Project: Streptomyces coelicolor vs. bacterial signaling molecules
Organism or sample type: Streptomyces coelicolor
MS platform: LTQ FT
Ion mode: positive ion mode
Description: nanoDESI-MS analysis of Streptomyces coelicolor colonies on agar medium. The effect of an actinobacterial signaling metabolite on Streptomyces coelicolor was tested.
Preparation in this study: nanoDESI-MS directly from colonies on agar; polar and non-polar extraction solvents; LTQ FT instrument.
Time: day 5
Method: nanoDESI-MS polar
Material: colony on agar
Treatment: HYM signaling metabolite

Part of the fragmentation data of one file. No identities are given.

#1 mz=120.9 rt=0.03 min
103.9 4
102.8 41
101.8 25
93.8 8
92.8 100
78.8 5
73.7 28

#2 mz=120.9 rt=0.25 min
103.9 3
102.8 45
101.8 36
93.9 8
92.8 100
91.7 4
90.8 7
78.9 4
73.8 33

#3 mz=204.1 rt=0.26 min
187.0 13
186.0 45
184.9 100
175.0 5
167.9 10
158.1 7
157.0 24
144.0 15
142.9 56
132.0 11
112.9 27
85.9 13
73.9 11
69.8 20

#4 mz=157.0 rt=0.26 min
140.0 6
137.8 12
129.9 29
128.9 100
114.9 24
111.9 22
90.1 5
85.9 98
68.9 33

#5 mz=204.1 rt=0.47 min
186.9 10
185.9 42
185.0 100
176.0 10
175.0 15
162.0 6
160.7 10
160.1 7
156.9 16
143.8 7
142.8 50
112.8 19
73.8 10
69.9 34

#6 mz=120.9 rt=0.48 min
104.9 3
103.9 4
102.8 33
101.8 32
93.9 7
92.8 100
91.9 4
90.8 5
78.9 7
73.8 26

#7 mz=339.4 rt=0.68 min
322.2 21
321.2 100
304.3 12
303.3 49
282.2 5
268.3 6
254.2 6
240.1 6
226.2 6
212.1 5
198.0 5
184.1 5
170.1 4
149.0 4

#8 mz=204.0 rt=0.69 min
187.1 11
186.0 45
185.0 98
179.7 6
175.0 7
168.0 10
161.9 11
156.9 23
142.8 100
128.9 9
112.8 48
86.0 10
73.9 18
69.8 26

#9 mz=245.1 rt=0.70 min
228.0 12
227.0 100
226.1 50
218.1 4
217.1 21
216.1 4
209.1 4
198.0 8
181.2 5
175.9 6
148.0 6
147.0 65
128.9 12
120.0 7

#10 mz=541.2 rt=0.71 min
531.4 25
524.1 46
523.1 96
522.2 100
510.3 13
497.2 15
496.2 37
482.2 14
481.0 20
451.4 11
450.2 14
425.1 13
421.3 12
403.2 22

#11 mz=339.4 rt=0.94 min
322.3 26
321.2 100
304.2 14
303.2 48
268.2 4
254.2 6
249.1 7
240.2 8
226.2 6
212.1 5
198.1 6
184.1 5
170.0 4
163.0 4

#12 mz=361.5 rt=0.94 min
344.1 50
343.1 57
342.2 46
339.5 19
338.3 25
330.2 17
300.8 47
300.2 28
270.8 25
246.1 22
245.0 100
229.1 20
225.9 16
213.9 68

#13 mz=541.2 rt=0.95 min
531.8 19
531.1 25
525.1 14
524.2 38
523.1 90
522.2 100
511.2 13
497.2 26
496.2 23
481.1 18
480.1 16
450.1 13
412.0 17
403.2 18

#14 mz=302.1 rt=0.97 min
285.1 22
284.1 100
283.1 70
278.9 21
271.7 30
270.9 57
256.0 57
254.9 19
245.0 95
241.7 24
240.9 38
205.1 18
204.1 17
185.9 19

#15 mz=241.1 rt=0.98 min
232.3 15
211.2 100
199.8 26
195.3 6
181.0 51
173.0 14
157.0 18

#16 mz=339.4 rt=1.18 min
322.2 19
321.2 100
304.2 11
303.3 50
282.3 4
268.2 5
254.2 6
240.2 6
226.1 6
212.2 5
198.1 5
184.1 4
170.0 3
163.0 3

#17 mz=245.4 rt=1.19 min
229.1 7
228.0 22
227.1 100
226.1 33
218.1 7
217.1 23
216.0 4
200.1 9
199.0 5
198.0 6
155.9 6
147.0 61
129.0 12
120.0 7

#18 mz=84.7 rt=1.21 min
66.9 11
56.8 100
55.9 25

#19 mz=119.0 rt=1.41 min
102.8 34
101.9 3
101.0 8
92.8 56
91.8 3
90.8 77
76.9 3
72.9 6
71.8 100
58.8 87
57.8 96

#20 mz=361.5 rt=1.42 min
352.8 12
352.2 18
351.5 13
344.1 43
343.0 71
342.0 45
338.2 28
325.1 20
315.9 13
315.0 12
300.6 39
244.9 54
229.1 14
213.9 100

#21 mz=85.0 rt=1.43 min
66.9 18
56.9 100
55.9 16

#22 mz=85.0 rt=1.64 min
66.9 12
56.7 100
55.9 12

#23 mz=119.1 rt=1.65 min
102.9 37
102.0 5
100.7 8
92.9 55
91.9 3
90.9 58
72.9 9
71.8 72
58.8 97
57.8 100

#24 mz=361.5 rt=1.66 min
352.7 14
351.8 18
344.1 48
343.0 93
342.1 15
338.3 20
316.0 19
300.6 43
270.9 19
245.0 24
230.0 20
229.1 21
226.1 23
214.0 100

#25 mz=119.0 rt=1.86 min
102.8 17
101.9 5
100.9 6
92.8 34
90.8 56
72.9 4
71.8 67
59.8 6
58.8 100
57.8 82

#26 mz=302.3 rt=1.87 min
285.0 50
284.0 100
283.0 62
278.8 21
271.6 29
270.9 35
260.9 18
257.0 23
255.9 33
245.1 81
242.0 23
240.9 29
212.1 18
165.9 20

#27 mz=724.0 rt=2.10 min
707.2 19
706.3 89
705.2 100
704.3 23
692.9 32
680.1 21
679.2 15
678.1 44
677.0 33
663.1 18
656.0 20
633.0 28
623.4 16
543.1 17

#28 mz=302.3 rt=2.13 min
285.2 31
284.1 62
283.1 34
271.5 15
270.9 12
261.1 10
256.5 10
255.9 16
246.0 16
245.0 100
240.6 11
240.0 16
205.0 12
165.7 11

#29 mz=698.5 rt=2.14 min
682.0 21
681.1 66
680.1 100
679.1 100
655.4 23
653.2 47
651.1 13
639.1 11
638.0 12
627.4 11
623.5 15
568.2 13
551.1 17
550.1 37

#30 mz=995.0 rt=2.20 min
978.2 23
977.1 37
976.4 62
975.7 23
975.1 50
964.9 33
949.5 25
948.9 25
948.0 13
933.2 17
848.2 26
813.3 50
541.2 74
475.2 100

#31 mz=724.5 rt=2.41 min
706.0 29
705.2 90
700.7 23
679.1 28
677.9 100
657.2 12
655.8 31
650.9 10
640.0 12
633.4 5
611.2 11
601.8 23
588.7 10
544.1 15

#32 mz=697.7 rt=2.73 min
681.3 20
680.2 32
679.2 93
678.3 100
674.3 12
667.2 19
655.3 17
653.3 24
652.2 33
650.1 16
636.9 13
636.2 18
635.2 12
607.4 17

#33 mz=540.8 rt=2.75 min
531.0 13
524.0 27
523.1 67
522.1 73
521.3 29
511.1 19
495.9 15
480.9 12
480.0 13
473.2 15
449.8 11
440.3 13
439.1 100
424.2 14

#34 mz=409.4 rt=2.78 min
392.2 20
391.2 53
390.2 89
380.1 31
378.3 17
377.3 25
376.2 75
363.2 26
362.3 77
294.1 18
266.1 87
250.1 100
249.0 38
221.0 47

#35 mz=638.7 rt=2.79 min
628.8 20
622.2 24
620.2 100
619.2 60
607.5 23
595.3 29
594.1 28
593.2 34
578.0 30
577.1 17
576.2 17
523.3 16
506.0 16
319.3 23

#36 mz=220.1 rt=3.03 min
204.0 9
203.0 44
202.1 30
201.0 46
191.1 11
177.9 10
176.9 33
176.0 100
175.0 10
172.9 10
161.0 12
158.9 46
132.9 35
117.0 55

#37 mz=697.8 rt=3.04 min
681.9 16
681.1 55
680.0 60
679.0 100
678.1 98
668.0 27
666.4 16
654.0 18
653.2 20
652.2 63
637.1 26
636.2 13
552.2 29
550.1 60

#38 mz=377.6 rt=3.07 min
372.2 13
368.1 11
361.2 8
360.0 60
359.0 83
358.1 24
346.9 9
333.1 8
332.0 12
330.9 9
316.6 20
286.8 15
262.1 10
229.9 100

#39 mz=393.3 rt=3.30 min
379.2 64
378.2 33
377.2 100
375.3 17
362.2 13
360.3 16
295.2 39
253.1 27
252.1 51
239.1 24
238.1 37
230.1 20
175.0 31
161.0 13

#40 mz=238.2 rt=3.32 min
224.1 67
223.1 46
222.1 100
221.3 15
220.1 17
212.1 15
211.0 61
210.0 100
195.1 10
193.2 15
171.0 31
144.8 11
118.9 27
91.9 65

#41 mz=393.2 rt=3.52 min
379.2 68
378.2 27
377.2 100
375.2 21
360.2 16
295.1 43
253.1 26
252.1 47
245.9 14
239.1 27
238.0 38
230.1 18
175.0 31
161.0 16

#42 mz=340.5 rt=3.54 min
323.2 15
322.2 100
321.1 9
305.3 4
304.3 47
283.3 4
269.3 4
255.3 5
241.2 3
227.1 3

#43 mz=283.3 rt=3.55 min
266.2 100
265.2 34
248.5 19
248.0 35
232.6 4
212.4 7
157.1 4
140.0 3
134.8 4
129.1 7

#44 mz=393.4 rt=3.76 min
379.2 35
378.3 29
377.2 100
375.2 28
360.2 15
295.2 41
253.1 24
252.1 45
245.9 19
239.1 22
238.0 32
230.1 19
174.9 28
161.0 13

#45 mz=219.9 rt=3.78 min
203.2 41
202.1 18
201.0 64
191.0 8
178.0 15
177.1 44
175.9 98
172.9 9
161.1 14
158.9 67
150.8 100
132.9 28
119.0 8
116.9 53

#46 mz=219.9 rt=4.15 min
210.8 9
203.1 23
202.6 7
202.0 17
200.9 39
177.8 11
176.9 36
176.0 100
161.1 9
158.9 53
150.9 13
132.9 15
116.9 51
90.9 7

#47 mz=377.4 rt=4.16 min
368.3 4
361.1 5
360.0 62
359.0 82
358.1 52
346.6 7
331.9 4
316.8 4
308.0 5
286.2 4
261.1 6
248.0 7
231.0 5
229.9 100

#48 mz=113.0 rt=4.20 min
96.8 100
73.9 47
56.7 31

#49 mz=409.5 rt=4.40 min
395.3 22
393.3 23
392.2 53
391.2 44
390.2 51
377.3 30
376.2 88
362.4 69
266.1 80
250.1 100
249.1 33
240.1 25
222.1 31
221.0 52

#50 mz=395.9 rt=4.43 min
381.3 5
380.2 27
379.2 100
378.3 8
377.2 11
362.3 10
253.1 13
252.1 19
240.1 5
239.1 22
238.0 31
232.2 5
175.1 6
161.0 6

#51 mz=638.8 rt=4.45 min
622.2 17
621.2 65
620.2 95
619.2 66
607.9 24
595.4 21
593.3 23
571.1 19
556.3 19
519.5 18
439.1 23
360.4 14
319.3 25
301.1 100

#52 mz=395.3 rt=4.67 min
380.2 25
379.2 100
378.3 6
377.3 11
362.3 10
254.1 4
253.1 14
252.0 20
240.0 5
239.0 21
238.1 32
232.1 6
175.0 5
161.0 7

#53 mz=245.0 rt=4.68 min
228.1 27
227.0 100
226.0 24
217.1 77
215.9 9
200.0 9
199.0 7
198.1 7
185.0 14
181.0 25
171.0 11
156.0 22
146.9 18
119.9 31

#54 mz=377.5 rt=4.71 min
370.3 9
360.0 39
359.0 76
358.0 24
346.4 8
333.2 11
332.2 10
331.2 11
320.2 11
316.5 21
287.1 12
286.5 11
262.1 17
229.9 100

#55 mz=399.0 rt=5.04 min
383.1 9
382.0 100
381.1 47
380.1 65
370.2 10
355.2 6
298.1 14
284.1 7
283.2 6
270.0 11
250.2 35
246.0 13
230.0 7
207.1 20

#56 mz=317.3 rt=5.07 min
300.1 19
299.0 100
298.1 75
289.1 6
288.0 6
280.2 9
273.1 6
272.2 8
257.0 10
256.2 6
225.9 7
197.0 4
196.1 22
163.0 6

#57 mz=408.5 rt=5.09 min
399.0 9
393.3 8
391.2 27
390.1 69
389.1 29
377.2 13
376.2 100
372.2 10
363.2 10
362.3 11
347.9 10
294.1 9
292.2 8
250.3 11

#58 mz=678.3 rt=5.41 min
661.2 27
660.3 23
659.4 30
658.7 9
647.2 7
633.3 7
631.7 7
619.4 10
617.3 6
615.1 7
449.3 6
340.4 40
339.3 100
338.3 49

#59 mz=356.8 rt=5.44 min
339.2 42
338.1 36
321.3 10
310.9 4
309.9 8
289.0 100
288.2 31
287.1 5
286.0 15
285.0 7
269.1 4
268.1 13
188.7 15

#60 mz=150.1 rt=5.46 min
133.1 3
122.0 6
120.9 100
120.0 7
109.0 17
107.0 30
92.9 32
80.8 14

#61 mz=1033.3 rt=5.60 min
1014.9 15
1013.6 12
1009.6 16
1004.4 6
988.8 17
988.3 7
987.7 5
987.2 6
986.5 100
976.0 12
958.9 28
927.9 5
794.2 11

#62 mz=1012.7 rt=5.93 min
996.4 24
985.5 19
984.4 43
983.3 100
975.9 4
674.5 5
673.7 4

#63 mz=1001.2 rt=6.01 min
984.8 8
983.9 35
983.4 16
982.7 63
981.7 100
974.4 9
956.4 5
937.4 8
674.5 4
605.2 4
551.4 9
547.5 5
519.8 7
449.4 9

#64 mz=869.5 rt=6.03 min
852.8 15
852.2 23
851.4 25
850.5 100
849.7 23
833.3 14
832.7 10
825.1 9
824.6 7
822.8 16
822.1 9
768.4 9
575.4 8
483.5 25

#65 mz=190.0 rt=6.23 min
171.1 16
161.0 10
148.9 100
146.9 5

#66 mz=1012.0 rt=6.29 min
994.8 5
993.7 7
985.3 16
984.3 41
983.3 100
965.1 4
761.2 9

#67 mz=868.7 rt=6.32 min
850.9 44
850.3 29
849.6 100
849.0 41
835.4 16
834.6 27
822.7 32
821.9 64
821.1 30
808.4 15
800.7 67
799.8 43
799.0 42
731.1 63

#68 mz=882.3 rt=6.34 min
863.9 27
863.3 32
862.7 38
849.2 21
847.5 28
846.7 37
836.0 38
834.8 100
814.7 32
813.7 36
812.8 68
746.8 19
746.2 20
744.9 43

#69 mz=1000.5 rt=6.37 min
981.7 29
980.8 29
977.5 12
967.0 16
965.2 10
954.4 25
953.6 37
952.7 100
932.8 17
932.2 16
931.4 22
930.7 27
863.9 10
862.9 23

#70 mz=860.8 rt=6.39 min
843.5 32
842.7 44
841.8 89
837.6 27
827.0 35
825.8 31
814.7 57
813.8 77
813.2 47
792.8 100
791.4 35
790.8 25
724.8 31
724.0 50

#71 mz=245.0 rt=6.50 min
228.1 19
227.0 82
226.0 25
217.0 100
203.0 10
200.0 9
198.1 10
184.9 15
181.1 28
177.0 8
170.9 19
155.9 7
147.0 9
120.0 30

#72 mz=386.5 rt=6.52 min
377.4 17
376.7 35
369.2 59
368.1 93
367.1 81
342.1 16
341.2 25
340.1 19
326.0 30
325.0 34
295.4 37
287.1 100
270.1 21
267.1 22

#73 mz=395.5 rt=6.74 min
381.2 4
380.3 26
379.2 100
378.3 6
377.2 12
362.2 10
253.1 14
252.0 18
240.0 5
239.1 21
238.1 28
232.2 6
175.0 4
161.0 6

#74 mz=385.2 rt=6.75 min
375.7 15
368.0 33
367.0 89
366.1 85
340.0 12
338.0 11
324.9 14
324.0 38
295.0 11
294.0 15
287.2 28
252.1 12
204.0 100
202.9 100

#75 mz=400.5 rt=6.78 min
390.8 8
390.2 8
384.1 8
383.1 39
382.2 100
381.1 50
355.2 8
354.2 6
337.0 14
298.1 14
284.1 13
250.1 29
210.0 7
163.1 5

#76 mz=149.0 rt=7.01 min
130.9 14
129.9 100
120.8 6
101.8 19

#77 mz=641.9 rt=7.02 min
624.0 15
623.0 100
622.5 3
453.0 22

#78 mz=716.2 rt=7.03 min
699.1 9
698.1 20
697.1 33
671.1 9
625.2 6
598.3 6
597.2 98
596.0 5
519.4 7
515.5 65
401.2 59
397.2 85
320.3 5
319.1 100

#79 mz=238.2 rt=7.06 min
220.0 5
209.1 17
195.0 22
194.0 100

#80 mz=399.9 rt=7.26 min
383.0 7
382.0 100
381.1 32
298.0 10
269.8 8
250.0 21
245.8 4
230.0 4
208.0 5

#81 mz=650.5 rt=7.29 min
632.2 23
631.2 100
603.3 46
589.3 46
574.2 20
567.4 14
549.3 14
522.3 14
507.2 65
489.2 18
477.3 18
460.2 12
449.2 14
325.1 18

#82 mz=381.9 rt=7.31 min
366.0 100
365.0 60
364.0 63
363.2 32
339.1 9
338.1 11
337.2 13
321.1 16
298.0 13
292.6 11
254.1 13
229.9 13
214.0 14
191.0 58

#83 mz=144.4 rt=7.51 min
126.9 6
125.9 7
121.9 7
116.9 9
116.0 4
103.7 100
102.9 55
101.9 6
98.9 5
97.8 40
96.9 4

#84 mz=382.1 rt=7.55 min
366.0 100
365.0 56
364.0 31
362.9 31
337.1 11
323.0 7
321.9 9
321.1 12
313.9 16
266.1 7
230.0 8
213.9 11
192.1 7
191.0 30

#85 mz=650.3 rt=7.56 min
632.1 36
631.2 100
603.3 48
589.2 48
574.2 19
567.4 14
550.4 17
522.2 16
507.2 71
504.2 13
489.2 22
477.2 18
449.3 15
325.1 17

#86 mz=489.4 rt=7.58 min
471.2 46
447.4 17
446.1 5
430.6 23
429.1 19
395.3 51
388.2 5
370.0 15
368.2 100
360.2 6
322.1 52

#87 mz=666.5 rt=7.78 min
648.2 40
647.2 96
620.3 16
619.2 51
606.2 23
605.2 79
590.3 26
567.3 22
550.3 20
538.2 23
524.2 20
523.1 100
520.3 17
493.3 21

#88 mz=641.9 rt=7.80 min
624.0 18
623.0 100
454.1 3
453.0 22

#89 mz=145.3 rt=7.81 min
128.0 7
126.9 20
126.0 8
121.9 7
117.9 22
116.8 32
115.9 5
103.8 100
102.9 7
101.9 9
98.9 12
97.9 63
96.9 6

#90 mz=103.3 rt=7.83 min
87.9 5
86.0 4
84.8 97
83.9 100
73.9 11
60.0 3
55.8 6

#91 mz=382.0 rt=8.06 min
365.9 100
365.0 77
364.0 71
363.1 70
351.9 11
337.0 13
334.7 16
320.9 28
314.0 15
298.0 21
291.0 17
254.0 15
229.9 14
191.0 70
